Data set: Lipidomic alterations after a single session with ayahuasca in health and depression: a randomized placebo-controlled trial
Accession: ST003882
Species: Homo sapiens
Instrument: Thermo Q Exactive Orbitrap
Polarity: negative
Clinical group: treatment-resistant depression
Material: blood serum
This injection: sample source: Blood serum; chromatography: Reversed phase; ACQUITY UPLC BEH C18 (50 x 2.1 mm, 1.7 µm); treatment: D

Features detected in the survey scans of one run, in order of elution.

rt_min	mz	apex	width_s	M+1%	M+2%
0.53	490.8012	1.5e5	18	-	-
0.53	230.9346	1.4e5	11	-	-
0.53	453.8718	9.0e4	18	-	-
0.53	283.1914	7.6e4	15	-	-
0.54	172.9501	1.0e5	18	-	-
0.54	294.9423	1.0e5	33	-	-
0.55	171.0200	8.0e4	28	-	-
0.55	225.7958	6.7e4	15	-	-
0.56	385.9704	1.8e5	19	-	-
0.56	298.9659	7.6e4	27	-	-
0.57	356.9766	1.4e5	15	-	-
0.57	494.8278	1.3e5	8	-	-
0.57	489.2477	9.5e4	19	-	-
0.57	357.9743	9.3e4	14	-	-
0.59	452.0721	1.1e5	15	-	-
0.59	390.3122	6.8e4	27	-	-
0.61	375.8939	2.0e5	24	-	-
0.61	546.2588	1.9e5	10	34	-
0.61	470.2608	6.8e4	10	-	-
0.62	307.9930	3.6e5	16	-	-
0.62	130.9921	2.6e5	11	-	-
0.62	172.9655	1.2e5	19	-	-
0.62	436.8578	1.1e5	30	-	-
0.62	396.8762	7.4e4	10	-	-
0.64	314.8732	7.5e4	14	-	-
0.65	141.0109	1.8e5	10	-	-
0.65	125.9001	1.7e5	15	-	-
0.65	125.0431	1.3e5	32	-	-
0.65	617.7362	1.0e5	6	-	-
0.65	254.9065	7.8e4	12	-	-
0.65	297.0078	6.8e4	7	-	-
0.66	209.9689	3.7e5	12	-	-
0.66	435.8607	1.7e5	22	-	-
0.66	474.8537	1.6e5	12	-	-
0.66	205.9891	7.1e4	3	-	-
0.67	332.8838	1.2e5	26	-	-
0.67	276.9431	1.1e5	8	-	-
0.67	194.9398	8.9e4	12	-	-
0.67	199.0527	6.7e4	15	-	-
0.69	224.0619	1.2e5	6	-	-
0.69	316.9252	1.2e5	26	-	-
0.69	534.8201	9.5e4	15	-	-
0.69	654.8081	8.5e4	18	-	-
0.70	148.9700	1.3e5	7	-	-
0.70	336.9096	1.2e5	7	-	-
0.70	376.8912	1.0e5	21	-	-
0.71	121.9440	4.3e5	9	-	-
0.71	396.9306	2.7e5	10	-	-
0.71	414.8867	2.5e5	12	-	-
0.71	125.9000	1.2e5	7	-	-
0.71	405.2858	1.1e5	28	-	-
0.71	418.9128	8.2e4	4	-	-
0.71	387.0259	7.7e4	6	-	-
0.72	142.9097	1.2e5	23	-	-
0.74	345.1552	7.8e4	16	-	-
0.75	254.8822	4.0e5	4	-	-
0.75	165.0053	4.0e5	5	-	-
0.75	181.0003	2.9e5	4	-	-
0.75	230.9966	2.5e5	4	-	-
0.75	202.9970	2.1e5	5	-	-
0.75	238.8911	1.7e5	3	-	-
0.75	257.1030	1.7e5	6	-	-
0.75	330.8613	1.7e5	4	-	-
0.75	203.0021	1.3e5	3	-	-
0.75	194.9555	1.3e5	5	-	-
0.75	494.7045	1.1e5	4	-	-
0.75	126.9872	1.0e5	3	-	-
0.75	357.0075	9.8e4	4	-	-
0.75	285.2071	9.7e4	7	-	-
0.75	323.0208	9.1e4	4	-	-
0.75	339.2902	6.6e4	22	-	-
0.76	156.9157	4.3e5	4	-	-
0.76	188.0353	4.3e5	4	-	-
0.76	201.1132	4.1e5	7	-	-
0.76	169.8339	4.0e5	4	-	-
0.76	294.8147	3.8e5	3	-	-
0.76	136.8631	3.7e5	4	-	-
0.76	174.9374	3.7e5	3	-	-
0.76	260.8732	3.5e5	4	-	-
0.76	192.9585	3.5e5	5	-	-
0.76	268.8009	3.4e5	3	-	-
0.76	167.8366	3.2e5	4	-	-
0.76	292.8179	3.1e5	3	-	-
0.76	132.9543	3.1e5	4	-	-
0.76	266.8038	2.6e5	4	-	-
0.76	245.1029	2.5e5	7	-	-
0.76	318.8316	2.5e5	3	-	-
0.76	115.0037	2.5e5	5	-	-
0.76	150.8866	2.4e5	3	-	-
0.76	140.9864	2.3e5	4	-	-
0.76	147.0299	2.2e5	6	-	-
0.76	270.7980	2.1e5	3	-	-
0.76	212.8773	2.1e5	3	-	-
0.76	152.8837	2.0e5	4	-	-
0.76	189.0404	2.0e5	4	-	-
0.76	171.8316	2.0e5	4	-	-
0.76	245.0487	2.0e5	3	-	-
0.76	243.0873	2.0e5	4	-	-
0.76	231.0873	1.9e5	6	-	-
0.76	437.1450	1.9e5	4	-	-
